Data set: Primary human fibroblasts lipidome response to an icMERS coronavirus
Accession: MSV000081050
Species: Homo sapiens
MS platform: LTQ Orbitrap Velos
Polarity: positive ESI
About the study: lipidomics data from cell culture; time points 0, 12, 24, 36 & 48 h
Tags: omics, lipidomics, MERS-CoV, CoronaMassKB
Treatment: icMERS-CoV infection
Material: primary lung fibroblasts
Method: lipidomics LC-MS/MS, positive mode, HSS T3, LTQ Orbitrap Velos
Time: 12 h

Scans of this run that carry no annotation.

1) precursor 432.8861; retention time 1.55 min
* peak 208.880 38
* peak 210.944 23
* peak 293.169 12
* peak 307.250 13
* peak 320.996 84
* peak 322.972 54
* peak 342.224 11
* peak 359.316 11
* peak 373.086 25
* peak 387.387 21
* peak 397.273 22
* peak 414.777 26
* peak 415.446 100
* peak 416.461 21

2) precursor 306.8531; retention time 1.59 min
* peak 95.104 9
* peak 109.060 9
* peak 123.160 9
* peak 147.112 16
* peak 148.986 12
* peak 185.171 10
* peak 199.098 11
* peak 231.291 10
* peak 247.203 23
* peak 261.285 13
* peak 265.249 7
* peak 265.942 17
* peak 279.230 11
* peak 289.233 100

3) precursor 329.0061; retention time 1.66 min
* peak 175.002 5
* peak 209.087 9
* peak 213.083 5
* peak 251.060 47
* peak 253.023 100
* peak 255.218 10
* peak 271.143 4
* peak 284.960 8
* peak 292.965 4
* peak 297.100 5
* peak 302.973 5
* peak 306.138 7
* peak 311.202 6
* peak 312.002 15

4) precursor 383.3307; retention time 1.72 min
* peak 179.105 21
* peak 189.226 16
* peak 271.336 24
* peak 295.254 15
* peak 320.072 28
* peak 321.337 20
* peak 323.121 48
* peak 324.106 22
* peak 325.345 30
* peak 333.095 27
* peak 338.783 22
* peak 339.911 23
* peak 357.921 16
* peak 365.243 100

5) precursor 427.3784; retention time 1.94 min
* peak 110.914 4
* peak 128.906 19
* peak 141.124 3
* peak 147.058 3
* peak 185.111 14
* peak 268.155 8
* peak 269.213 100
* peak 287.251 18
* peak 315.276 26
* peak 325.120 5
* peak 366.958 3
* peak 391.018 4
* peak 409.143 7
* peak 410.083 8

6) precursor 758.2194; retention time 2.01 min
* peak 221.027 11
* peak 265.121 14
* peak 280.933 56
* peak 285.276 8
* peak 298.943 21
* peak 358.988 19
* peak 429.154 51
* peak 445.168 7
* peak 503.214 100
* peak 616.024 7
* peak 685.731 8
* peak 696.281 10
* peak 740.705 34
* peak 741.497 20

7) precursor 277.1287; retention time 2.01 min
* peak 97.097 14
* peak 187.104 12
* peak 199.097 12
* peak 203.177 100
* peak 207.149 10
* peak 213.219 12
* peak 215.193 10
* peak 217.041 38
* peak 230.067 10
* peak 232.123 12
* peak 235.155 44
* peak 240.973 10
* peak 259.139 50
* peak 260.312 13

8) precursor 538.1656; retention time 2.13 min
* peak 199.214 6
* peak 281.120 23
* peak 283.116 17
* peak 298.908 9
* peak 301.114 5
* peak 426.821 8
* peak 485.345 5
* peak 492.880 7
* peak 505.140 43
* peak 507.555 5
* peak 513.071 5
* peak 519.923 14
* peak 521.124 100
* peak 522.093 8

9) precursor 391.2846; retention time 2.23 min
* peak 109.049 2
* peak 113.037 28
* peak 148.989 100
* peak 166.971 20
* peak 261.068 15
* peak 277.814 3
* peak 279.144 93
* peak 331.036 3
* peak 347.231 3
* peak 374.066 2

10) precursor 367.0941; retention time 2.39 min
* peak 96.943 2
* peak 233.151 3
* peak 241.263 3
* peak 257.260 3
* peak 267.028 3
* peak 283.187 3
* peak 284.986 3
* peak 287.038 2
* peak 309.027 100
* peak 321.691 3
* peak 331.201 5
* peak 340.137 21
* peak 349.169 16
* peak 349.963 5

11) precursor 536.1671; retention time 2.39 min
* peak 149.045 40
* peak 167.056 7
* peak 207.938 6
* peak 221.084 9
* peak 239.098 10
* peak 281.051 100
* peak 299.062 81
* peak 339.763 6
* peak 341.017 8
* peak 344.977 20
* peak 359.027 7
* peak 415.037 52
* peak 474.204 6
* peak 527.902 6

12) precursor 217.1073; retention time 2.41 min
* peak 82.999 10
* peak 87.011 4
* peak 129.150 65
* peak 154.952 100
* peak 157.102 41
* peak 157.995 37
* peak 173.047 37
* peak 175.113 9
* peak 175.926 10
* peak 199.122 70

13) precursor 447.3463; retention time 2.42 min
* peak 85.068 22
* peak 99.105 6
* peak 141.045 84
* peak 148.966 11
* peak 289.210 68
* peak 307.195 39
* peak 363.019 8
* peak 364.994 7
* peak 387.050 7
* peak 403.048 12
* peak 429.125 54
* peak 429.868 7
* peak 431.086 100
* peak 431.745 7

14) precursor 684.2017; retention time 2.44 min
* peak 159.133 4
* peak 221.064 6
* peak 341.117 11
* peak 355.089 24
* peak 359.110 4
* peak 428.019 4
* peak 429.124 100
* peak 436.087 6
* peak 496.201 3
* peak 621.540 3
* peak 662.422 11
* peak 666.002 7
* peak 666.845 5
* peak 676.087 6

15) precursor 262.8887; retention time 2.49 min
* peak 71.076 4
* peak 137.045 11
* peak 158.114 7
* peak 169.990 16
* peak 181.125 5
* peak 203.245 11
* peak 205.231 14
* peak 210.769 11
* peak 221.168 7
* peak 227.234 9
* peak 234.254 5
* peak 244.308 17
* peak 245.157 100
* peak 246.079 31

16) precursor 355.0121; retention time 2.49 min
* peak 123.147 20
* peak 174.934 29
* peak 229.097 12
* peak 267.022 100
* peak 269.062 28
* peak 285.040 14
* peak 293.014 22
* peak 295.042 42
* peak 309.068 47
* peak 313.089 18
* peak 317.100 16
* peak 336.412 13
* peak 337.083 73
* peak 347.265 32

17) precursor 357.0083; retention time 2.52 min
* peak 158.871 16
* peak 211.095 16
* peak 261.131 11
* peak 266.233 46
* peak 283.174 11
* peak 292.352 18
* peak 297.003 48
* peak 298.026 41
* peak 310.938 49
* peak 312.207 33
* peak 313.271 27
* peak 338.992 60
* peak 340.321 10
* peak 348.817 100

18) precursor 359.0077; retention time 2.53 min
* peak 213.232 12
* peak 216.269 19
* peak 245.025 22
* peak 247.044 22
* peak 259.029 11
* peak 270.077 14
* peak 285.256 13
* peak 297.014 34
* peak 298.941 39
* peak 314.123 27
* peak 317.074 12
* peak 318.050 10
* peak 341.265 100
* peak 342.050 38

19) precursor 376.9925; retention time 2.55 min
* peak 205.083 17
* peak 231.064 20
* peak 233.164 16
* peak 248.065 24
* peak 257.097 27
* peak 279.039 28
* peak 297.278 16
* peak 301.018 18
* peak 316.902 36
* peak 319.170 15
* peak 331.160 100
* peak 333.066 22
* peak 341.195 17
* peak 359.029 68

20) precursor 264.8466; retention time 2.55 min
* peak 133.117 13
* peak 167.044 12
* peak 177.178 12
* peak 183.140 25
* peak 201.123 22
* peak 202.248 9
* peak 206.223 100
* peak 207.184 41
* peak 218.048 23
* peak 221.022 8
* peak 229.174 8
* peak 246.227 7
* peak 247.223 91
* peak 247.977 22

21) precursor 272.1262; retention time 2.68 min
* peak 90.013 100
* peak 97.991 4
* peak 156.060 4
* peak 174.127 4
* peak 208.125 2
* peak 226.068 3
* peak 227.128 3
* peak 254.105 10
* peak 255.204 14

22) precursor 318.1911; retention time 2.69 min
* peak 90.003 17
* peak 117.061 13
* peak 162.000 14
* peak 174.011 15
* peak 205.092 17
* peak 216.822 18
* peak 248.109 13
* peak 249.253 13
* peak 272.092 100
* peak 273.085 28
* peak 300.070 54
* peak 300.160 43
* peak 301.143 25

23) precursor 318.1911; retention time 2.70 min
* peak 174.171 7
* peak 187.800 5
* peak 221.263 5
* peak 241.143 4
* peak 244.199 4
* peak 255.146 20
* peak 260.052 6
* peak 265.164 4
* peak 272.255 10
* peak 273.228 22
* peak 283.235 17
* peak 286.256 8
* peak 300.143 100
* peak 301.148 88

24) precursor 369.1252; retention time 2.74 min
* peak 116.033 6
* peak 116.071 9
* peak 160.043 40
* peak 161.047 22
* peak 162.039 100
* peak 176.071 8
* peak 208.097 7
* peak 217.064 14
* peak 218.068 12
* peak 219.059 45
* peak 222.038 17
* peak 234.059 6
* peak 236.053 9
* peak 337.103 28

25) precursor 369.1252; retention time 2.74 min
* peak 113.988 2
* peak 115.949 4
* peak 159.984 36
* peak 160.989 28
* peak 161.963 100
* peak 208.032 19
* peak 209.038 5
* peak 210.073 5
* peak 233.036 2
* peak 234.025 5
* peak 336.166 4
* peak 337.137 21
* peak 351.222 3

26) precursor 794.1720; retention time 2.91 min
* peak 350.121 21
* peak 354.108 5
* peak 428.420 14
* peak 429.125 100
* peak 503.258 4
* peak 544.168 4
* peak 587.983 27
* peak 716.295 18
* peak 719.493 22
* peak 720.325 49
* peak 749.574 6
* peak 775.785 4
* peak 776.854 4
* peak 777.654 6

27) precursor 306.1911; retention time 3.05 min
* peak 97.054 28
* peak 115.061 23
* peak 125.056 15
* peak 142.992 14
* peak 165.068 12
* peak 169.082 24
* peak 215.140 17
* peak 232.160 50
* peak 243.196 54
* peak 251.112 82
* peak 261.190 22
* peak 274.164 11
* peak 288.212 100
* peak 289.231 54

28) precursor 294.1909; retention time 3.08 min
* peak 99.082 11
* peak 100.975 35
* peak 113.007 4
* peak 121.081 17
* peak 123.052 29
* peak 181.038 27
* peak 220.119 36
* peak 230.231 12
* peak 231.037 74
* peak 249.159 7
* peak 258.079 4
* peak 275.339 7
* peak 276.121 100
* peak 277.206 9

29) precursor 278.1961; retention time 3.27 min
* peak 97.040 2
* peak 115.129 3
* peak 137.119 5
* peak 181.087 10
* peak 215.101 100
* peak 216.138 2
* peak 233.188 2
* peak 243.201 4
* peak 260.149 13
* peak 261.190 5

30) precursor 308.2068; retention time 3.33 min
* peak 128.915 10
* peak 221.097 14
* peak 226.195 32
* peak 227.045 100
* peak 235.174 13
* peak 245.159 12
* peak 249.242 18
* peak 250.238 13
* peak 251.236 42
* peak 252.144 19
* peak 263.152 13
* peak 276.104 14
* peak 290.287 51
* peak 291.209 14

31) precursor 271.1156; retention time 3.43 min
* peak 113.056 7
* peak 123.050 17
* peak 125.012 9
* peak 137.001 19
* peak 139.032 26
* peak 153.023 4
* peak 170.015 11
* peak 170.932 4
* peak 179.077 7
* peak 181.016 6
* peak 197.111 100
* peak 211.233 5
* peak 235.201 3
* peak 239.209 16

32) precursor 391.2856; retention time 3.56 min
* peak 71.068 8
* peak 113.083 24
* peak 148.974 100
* peak 166.912 24
* peak 259.150 2
* peak 261.197 8
* peak 279.103 80
* peak 279.914 2
* peak 374.142 3

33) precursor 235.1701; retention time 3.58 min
* peak 97.032 13
* peak 111.133 3
* peak 113.153 3
* peak 128.997 10
* peak 160.826 6
* peak 172.118 3
* peak 175.198 5
* peak 179.064 23
* peak 189.129 6
* peak 217.217 38
* peak 219.144 100

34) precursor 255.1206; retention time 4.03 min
* peak 122.983 56
* peak 137.098 46
* peak 138.103 11
* peak 140.179 16
* peak 181.085 93
* peak 195.085 45
* peak 197.192 11
* peak 199.163 20
* peak 209.032 11
* peak 219.128 11
* peak 223.195 5
* peak 236.262 9
* peak 237.175 100
* peak 238.166 6

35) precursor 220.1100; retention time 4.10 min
* peak 98.034 6
* peak 115.053 5
* peak 129.005 3
* peak 138.029 100
* peak 161.942 10
* peak 164.083 2
* peak 178.081 4
* peak 185.113 6
* peak 202.152 12
* peak 203.095 8

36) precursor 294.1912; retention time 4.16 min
* peak 101.059 74
* peak 123.080 100
* peak 140.144 47
* peak 168.071 37
* peak 176.995 37
* peak 201.783 40

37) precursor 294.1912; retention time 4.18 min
* peak 97.084 5
* peak 98.968 18
* peak 101.008 34
* peak 121.073 17
* peak 122.961 36
* peak 131.044 8
* peak 181.047 28
* peak 220.196 33
* peak 231.055 100
* peak 236.213 8
* peak 249.079 43
* peak 275.253 5
* peak 276.196 89
* peak 277.189 14

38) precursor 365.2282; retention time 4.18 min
* peak 96.101 22
* peak 187.155 26
* peak 201.228 24
* peak 203.053 29
* peak 237.926 26
* peak 282.985 24
* peak 320.197 100
* peak 351.720 24

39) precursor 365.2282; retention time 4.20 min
* peak 115.147 14
* peak 207.112 15
* peak 230.124 12
* peak 231.276 13
* peak 251.116 12
* peak 265.211 13
* peak 277.317 13
* peak 302.308 49
* peak 305.305 50
* peak 307.282 24
* peak 320.380 100
* peak 338.355 12
* peak 347.341 84
* peak 348.288 17

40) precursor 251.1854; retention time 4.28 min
* peak 59.037 13
* peak 101.134 2
* peak 117.024 42
* peak 122.990 4
* peak 134.978 6
* peak 175.080 38
* peak 193.109 8
* peak 209.115 3
* peak 233.105 100

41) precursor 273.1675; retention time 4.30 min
* peak 115.123 9
* peak 182.192 11
* peak 185.113 11
* peak 197.972 11
* peak 201.134 38
* peak 213.251 16
* peak 215.106 15
* peak 227.078 36
* peak 228.104 17
* peak 229.173 17
* peak 239.016 13
* peak 241.143 19
* peak 255.182 100
* peak 256.199 55

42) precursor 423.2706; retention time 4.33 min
* peak 123.063 13
* peak 215.143 15
* peak 240.303 11
* peak 325.237 11
* peak 329.320 16
* peak 342.222 19
* peak 347.286 55
* peak 349.312 13
* peak 360.054 20
* peak 365.309 30
* peak 378.391 11
* peak 405.332 100
* peak 406.379 29
* peak 415.259 15

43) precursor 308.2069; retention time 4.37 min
* peak 97.095 17
* peak 101.117 30
* peak 115.084 11
* peak 123.144 10
* peak 141.087 8
* peak 220.224 7
* peak 234.217 18
* peak 245.047 31
* peak 251.161 14
* peak 252.198 8
* peak 263.135 8
* peak 273.184 24
* peak 290.245 100
* peak 291.169 33

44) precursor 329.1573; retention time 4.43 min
* peak 122.995 11
* peak 136.945 24
* peak 138.010 5
* peak 181.068 15
* peak 183.039 22
* peak 195.033 17
* peak 197.024 41
* peak 237.058 5
* peak 239.133 5
* peak 251.003 8
* peak 253.051 14
* peak 255.105 100
* peak 269.215 14
* peak 311.215 10

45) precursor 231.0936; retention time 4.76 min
* peak 57.027 8
* peak 121.027 8
* peak 127.095 13
* peak 135.066 7
* peak 175.133 40
* peak 184.130 27
* peak 185.234 46
* peak 187.082 9
* peak 189.201 16
* peak 195.129 17
* peak 203.144 43
* peak 209.182 11
* peak 213.169 100
* peak 214.186 15

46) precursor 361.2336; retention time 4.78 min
* peak 155.024 42
* peak 197.041 55
* peak 209.149 32
* peak 213.057 62
* peak 255.067 29
* peak 260.118 22
* peak 269.135 62
* peak 287.059 69
* peak 298.290 52
* peak 303.189 26
* peak 316.219 33
* peak 329.210 41
* peak 343.171 100
* peak 344.201 39

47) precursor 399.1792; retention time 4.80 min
* peak 122.943 25
* peak 193.068 57
* peak 195.125 27
* peak 251.158 31
* peak 255.229 70
* peak 267.194 52
* peak 299.245 28
* peak 311.289 56
* peak 325.225 52
* peak 339.261 33
* peak 354.207 100
* peak 363.444 21
* peak 381.286 35
* peak 382.176 21

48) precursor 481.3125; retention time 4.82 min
* peak 156.988 18
* peak 181.039 8
* peak 215.093 12
* peak 238.266 18
* peak 351.035 9
* peak 369.268 59
* peak 371.352 7
* peak 387.238 79
* peak 399.212 13
* peak 405.169 100
* peak 421.079 30
* peak 423.292 55
* peak 463.347 57
* peak 464.282 12

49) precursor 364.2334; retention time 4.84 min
* peak 94.992 18
* peak 97.044 11
* peak 99.083 14
* peak 111.055 20
* peak 112.999 42
* peak 115.132 13
* peak 122.976 25
* peak 141.040 10
* peak 167.130 11
* peak 290.247 32
* peak 301.159 35
* peak 319.356 13
* peak 346.229 100
* peak 347.272 15

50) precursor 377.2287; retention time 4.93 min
* peak 123.043 15
* peak 191.111 26
* peak 195.223 16
* peak 209.154 100
* peak 210.120 79
* peak 289.228 14
* peak 296.341 26
* peak 314.298 30
* peak 317.178 19
* peak 333.257 14
* peak 342.351 30
* peak 345.221 19
* peak 359.275 74
* peak 360.263 37

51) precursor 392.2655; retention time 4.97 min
* peak 96.992 17
* peak 99.056 18
* peak 111.037 13
* peak 113.080 22
* peak 123.124 13
* peak 148.936 27
* peak 279.130 13
* peak 280.161 18
* peak 292.191 100
* peak 295.203 15
* peak 329.277 32
* peak 347.202 17
* peak 374.329 26
* peak 375.276 13

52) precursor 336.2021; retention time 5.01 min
* peak 107.985 73
* peak 187.899 75
* peak 206.971 69
* peak 252.136 100
* peak 296.719 66
* peak 301.704 77
* peak 306.875 64

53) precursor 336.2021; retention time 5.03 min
* peak 97.117 7
* peak 99.054 22
* peak 101.004 7
* peak 112.873 11
* peak 114.978 6
* peak 131.106 5
* peak 139.053 5
* peak 205.000 6
* peak 220.120 5
* peak 262.189 24
* peak 273.133 64
* peak 301.064 8
* peak 318.213 100
* peak 319.226 16

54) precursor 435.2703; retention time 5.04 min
* peak 90.078 5
* peak 95.878 5
* peak 98.984 33
* peak 100.928 6
* peak 102.128 15
* peak 210.952 8
* peak 292.203 11
* peak 295.304 7
* peak 322.158 6
* peak 372.228 100
* peak 382.353 8

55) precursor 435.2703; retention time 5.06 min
* peak 320.979 9
* peak 322.930 19
* peak 361.300 12
* peak 371.204 6
* peak 372.343 100
* peak 373.387 7
* peak 375.191 5
* peak 377.027 8
* peak 378.334 4
* peak 390.198 50
* peak 391.175 6
* peak 417.484 26
* peak 418.445 10
* peak 423.684 6

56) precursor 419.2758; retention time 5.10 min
* peak 196.949 3
* peak 255.200 4
* peak 271.199 4
* peak 275.175 7
* peak 317.275 10
* peak 345.231 7
* peak 359.235 3
* peak 361.376 4
* peak 363.300 21
* peak 374.289 100
* peak 381.256 12
* peak 401.252 21
* peak 402.264 7
* peak 410.864 6

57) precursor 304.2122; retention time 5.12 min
* peak 127.093 6
* peak 167.057 5
* peak 177.122 8
* peak 181.139 6
* peak 211.249 9
* peak 231.125 18
* peak 241.253 23
* peak 246.293 5
* peak 259.255 26
* peak 269.148 14
* peak 276.210 10
* peak 277.284 5
* peak 286.196 14
* peak 287.124 100

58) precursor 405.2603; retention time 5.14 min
* peak 97.053 6
* peak 122.989 7
* peak 139.090 4
* peak 141.076 7
* peak 157.045 4
* peak 167.187 3
* peak 304.170 100
* peak 309.213 4
* peak 325.228 12
* peak 343.158 29
* peak 361.282 7
* peak 374.374 3
* peak 388.263 19
* peak 389.223 10

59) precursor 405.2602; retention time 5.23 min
* peak 142.880 11
* peak 268.300 13
* peak 293.260 11
* peak 304.163 100
* peak 320.289 13
* peak 327.254 12
* peak 331.241 28
* peak 345.100 20
* peak 347.323 20
* peak 358.969 14
* peak 360.185 40
* peak 361.058 20
* peak 387.339 71
* peak 388.175 44

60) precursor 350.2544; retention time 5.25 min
* peak 97.049 12
* peak 99.067 14
* peak 114.959 15
* peak 184.066 13
* peak 234.161 10
* peak 276.207 12
* peak 287.253 47
* peak 291.113 13
* peak 292.191 73
* peak 293.135 20
* peak 309.142 13
* peak 318.105 11
* peak 332.200 100
* peak 333.188 46

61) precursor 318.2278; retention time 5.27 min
* peak 88.062 37
* peak 95.031 13
* peak 99.033 14
* peak 113.056 14
* peak 127.041 17
* peak 155.167 12
* peak 215.139 15
* peak 231.180 31
* peak 244.210 12
* peak 255.222 54
* peak 273.279 60
* peak 283.247 13
* peak 300.211 38
* peak 301.208 100

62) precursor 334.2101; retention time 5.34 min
* peak 97.004 8
* peak 101.057 8
* peak 113.025 17
* peak 183.164 6
* peak 185.178 6
* peak 233.025 7
* peak 237.189 4
* peak 250.245 9
* peak 251.068 23
* peak 260.147 9
* peak 271.212 11
* peak 293.260 5
* peak 316.161 100
* peak 317.212 12

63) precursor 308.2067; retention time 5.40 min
* peak 99.048 6
* peak 101.067 18
* peak 135.096 8
* peak 140.089 5
* peak 177.168 6
* peak 245.111 4
* peak 249.249 13
* peak 263.114 61
* peak 264.048 4
* peak 272.319 7
* peak 276.336 7
* peak 280.311 10
* peak 290.270 35
* peak 291.168 100

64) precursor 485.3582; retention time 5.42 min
* peak 102.061 13
* peak 184.074 32
* peak 279.227 4
* peak 302.180 100
* peak 303.187 13
* peak 345.251 4
* peak 385.267 8
* peak 411.300 3
* peak 424.378 11
* peak 425.281 8
* peak 427.246 4
* peak 467.312 9
* peak 468.384 4
* peak 477.045 4

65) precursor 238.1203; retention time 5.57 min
* peak 156.109 60
* peak 163.167 7
* peak 177.957 10
* peak 178.964 8
* peak 180.154 26
* peak 192.096 41
* peak 192.952 6
* peak 194.181 6
* peak 196.122 7
* peak 197.044 5
* peak 206.184 9
* peak 210.199 12
* peak 220.143 100
* peak 221.201 22

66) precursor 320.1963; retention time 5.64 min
* peak 99.053 100
* peak 114.965 30
* peak 125.041 21
* peak 139.071 25
* peak 141.082 19
* peak 143.109 19
* peak 157.049 50
* peak 163.105 31
* peak 185.152 20
* peak 186.101 27
* peak 237.218 25
* peak 257.229 30
* peak 302.344 97
* peak 303.153 88

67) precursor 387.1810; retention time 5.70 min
* peak 96.966 4
* peak 105.026 100
* peak 118.975 7
* peak 127.036 12
* peak 136.979 5
* peak 197.101 5
* peak 233.040 4
* peak 263.064 17
* peak 265.156 7
* peak 271.092 11
* peak 281.066 41
* peak 313.238 7
* peak 342.301 4
* peak 369.241 12

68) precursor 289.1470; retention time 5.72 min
* peak 106.122 23
* peak 149.074 20
* peak 175.142 8
* peak 215.213 12
* peak 227.180 8
* peak 229.152 10
* peak 231.164 11
* peak 233.107 15
* peak 243.292 10
* peak 253.193 8
* peak 257.128 11
* peak 261.255 56
* peak 271.156 100
* peak 272.278 21

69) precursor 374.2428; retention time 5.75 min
* peak 123.064 17
* peak 257.214 11
* peak 290.027 12
* peak 291.134 58
* peak 293.256 26
* peak 300.180 14
* peak 311.160 100
* peak 316.392 16
* peak 318.139 16
* peak 328.308 11
* peak 329.261 59
* peak 339.395 11
* peak 356.256 58
* peak 357.137 49

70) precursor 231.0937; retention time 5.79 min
* peak 87.100 18
* peak 113.126 8
* peak 125.168 7
* peak 148.903 9
* peak 151.057 8
* peak 156.087 18
* peak 159.059 14
* peak 170.991 12
* peak 175.044 59
* peak 187.229 16
* peak 189.156 85
* peak 203.087 88
* peak 213.047 100
* peak 214.139 39

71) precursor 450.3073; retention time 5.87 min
* peak 123.029 10
* peak 187.097 10
* peak 195.161 10
* peak 335.201 11
* peak 344.376 11
* peak 363.358 14
* peak 387.203 49
* peak 390.348 21
* peak 392.299 100
* peak 405.359 27
* peak 406.319 17
* peak 415.301 18
* peak 432.310 65
* peak 433.372 62

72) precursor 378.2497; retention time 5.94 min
* peak 102.127 5
* peak 115.075 4
* peak 191.106 8
* peak 192.110 11
* peak 193.113 8
* peak 209.118 5
* peak 210.120 7
* peak 211.123 6
* peak 277.155 4
* peak 292.202 40
* peak 304.202 6
* peak 322.178 4
* peak 332.234 6
* peak 360.228 100

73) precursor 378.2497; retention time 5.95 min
* peak 101.059 5
* peak 115.095 5
* peak 191.168 9
* peak 193.157 6
* peak 209.086 16
* peak 210.140 29
* peak 211.080 26
* peak 292.269 100
* peak 304.277 10
* peak 315.263 8
* peak 333.230 18
* peak 343.171 11
* peak 360.260 93
* peak 361.294 22

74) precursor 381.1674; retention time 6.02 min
* peak 193.080 5
* peak 210.182 6
* peak 293.222 12
* peak 303.259 5
* peak 304.255 23
* peak 307.227 11
* peak 321.238 11
* peak 323.260 8
* peak 335.359 19
* peak 336.321 100
* peak 339.200 6
* peak 349.192 6
* peak 363.214 52
* peak 364.212 14

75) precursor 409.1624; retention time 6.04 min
* peak 292.251 34
* peak 293.321 34
* peak 332.395 6
* peak 333.267 8
* peak 346.293 4
* peak 349.277 3
* peak 351.278 3
* peak 360.441 3
* peak 361.388 4
* peak 362.337 2
* peak 363.438 7
* peak 364.317 13
* peak 391.383 14
* peak 392.327 100

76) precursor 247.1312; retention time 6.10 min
* peak 125.036 11
* peak 135.126 6
* peak 149.049 18
* peak 151.096 6
* peak 173.067 17
* peak 175.128 4
* peak 177.135 4
* peak 187.141 17
* peak 189.066 31
* peak 201.105 27
* peak 202.997 7
* peak 205.089 37
* peak 219.083 83
* peak 229.156 100

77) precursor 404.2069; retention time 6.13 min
* peak 112.924 8
* peak 229.086 4
* peak 237.132 6
* peak 257.008 5
* peak 292.261 6
* peak 330.184 9
* peak 341.224 20
* peak 346.353 7
* peak 359.174 28
* peak 360.220 5
* peak 369.237 5
* peak 372.255 8
* peak 386.211 25
* peak 387.198 100

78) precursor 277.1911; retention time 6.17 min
* peak 146.186 6
* peak 149.055 9
* peak 203.158 17
* peak 205.070 25
* peak 217.136 11
* peak 219.222 15
* peak 221.224 11
* peak 231.275 13
* peak 235.241 11
* peak 241.151 7
* peak 245.182 12
* peak 249.314 8
* peak 259.206 100
* peak 260.233 9

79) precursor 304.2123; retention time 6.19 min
* peak 111.071 7
* peak 123.103 11
* peak 127.009 13
* peak 141.137 13
* peak 169.085 12
* peak 185.161 11
* peak 211.141 100
* peak 233.218 10
* peak 237.274 13
* peak 251.238 28
* peak 269.286 21
* peak 272.335 7
* peak 286.326 50
* peak 287.216 62

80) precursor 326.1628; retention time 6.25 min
* peak 137.081 7
* peak 219.125 15
* peak 243.193 17
* peak 247.209 7
* peak 250.948 12
* peak 252.157 11
* peak 266.203 13
* peak 268.263 6
* peak 281.213 72
* peak 291.305 11
* peak 294.258 8
* peak 298.256 8
* peak 308.218 100
* peak 309.227 45

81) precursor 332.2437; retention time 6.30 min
* peak 249.135 26
* peak 259.119 63
* peak 277.129 11
* peak 315.181 100

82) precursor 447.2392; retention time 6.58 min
* peak 141.039 30
* peak 289.076 100
* peak 307.129 20
* peak 345.358 12
* peak 387.311 18
* peak 388.354 24
* peak 389.385 27
* peak 400.361 10
* peak 402.389 97
* peak 412.410 10
* peak 429.198 26
* peak 430.269 12
* peak 431.248 31
* peak 447.239 13

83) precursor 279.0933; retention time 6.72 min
* peak 137.032 3
* peak 149.003 27
* peak 166.998 3
* peak 201.194 3
* peak 205.005 100
* peak 219.152 4
* peak 221.179 15
* peak 223.146 4
* peak 233.180 4
* peak 235.213 3
* peak 237.225 5
* peak 243.230 6
* peak 261.153 59
* peak 279.091 11

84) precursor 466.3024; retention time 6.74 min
* peak 122.974 7
* peak 210.179 10
* peak 336.238 7
* peak 378.253 7
* peak 381.233 92
* peak 403.219 17
* peak 407.060 7
* peak 408.288 41
* peak 419.378 24
* peak 420.331 26
* peak 421.323 31
* peak 436.210 9
* peak 448.324 100
* peak 449.312 45

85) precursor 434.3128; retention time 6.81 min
* peak 268.232 3
* peak 282.129 3
* peak 292.210 4
* peak 332.271 3
* peak 370.280 3
* peak 371.288 4
* peak 374.217 2
* peak 376.249 44
* peak 387.235 3
* peak 388.221 41
* peak 389.201 100
* peak 392.373 3
* peak 416.313 7
* peak 417.289 4

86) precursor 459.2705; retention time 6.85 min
* peak 195.128 7
* peak 269.141 8
* peak 309.216 8
* peak 329.202 10
* peak 371.262 8
* peak 373.233 22
* peak 399.081 22
* peak 400.708 17
* peak 401.407 11
* peak 403.170 100
* peak 414.416 10
* peak 423.184 10
* peak 441.365 22
* peak 442.273 22

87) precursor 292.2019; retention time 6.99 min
* peak 108.021 5
* peak 128.061 9
* peak 137.125 5
* peak 205.205 7
* peak 209.100 100
* peak 210.125 42
* peak 218.269 7
* peak 219.176 10
* peak 234.288 7
* peak 246.173 6
* peak 256.186 6
* peak 270.195 5
* peak 274.214 74
* peak 275.185 43

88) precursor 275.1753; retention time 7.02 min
* peak 135.070 5
* peak 149.035 17
* peak 153.078 9
* peak 179.148 5
* peak 189.050 14
* peak 199.090 5
* peak 203.168 4
* peak 215.185 12
* peak 217.182 11
* peak 219.127 100
* peak 229.147 17
* peak 233.139 10
* peak 247.153 25
* peak 257.220 52

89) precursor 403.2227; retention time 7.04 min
* peak 128.997 4
* peak 130.047 3
* peak 183.154 3
* peak 201.112 39
* peak 202.089 41
* peak 203.125 42
* peak 311.212 4
* peak 312.311 5
* peak 313.200 20
* peak 329.235 13
* peak 330.268 28
* peak 331.220 100
* peak 367.287 3
* peak 385.285 24

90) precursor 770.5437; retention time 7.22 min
* peak 395.023 80
* peak 399.201 26
* peak 409.293 41
* peak 483.223 29
* peak 526.452 62
* peak 586.336 25
* peak 665.396 26
* peak 683.612 24
* peak 689.358 39
* peak 709.411 26
* peak 722.157 59
* peak 752.417 62
* peak 753.607 100
* peak 754.704 31

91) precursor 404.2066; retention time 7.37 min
* peak 333.247 4
* peak 345.378 3
* peak 360.246 12
* peak 387.330 15
* peak 388.235 100
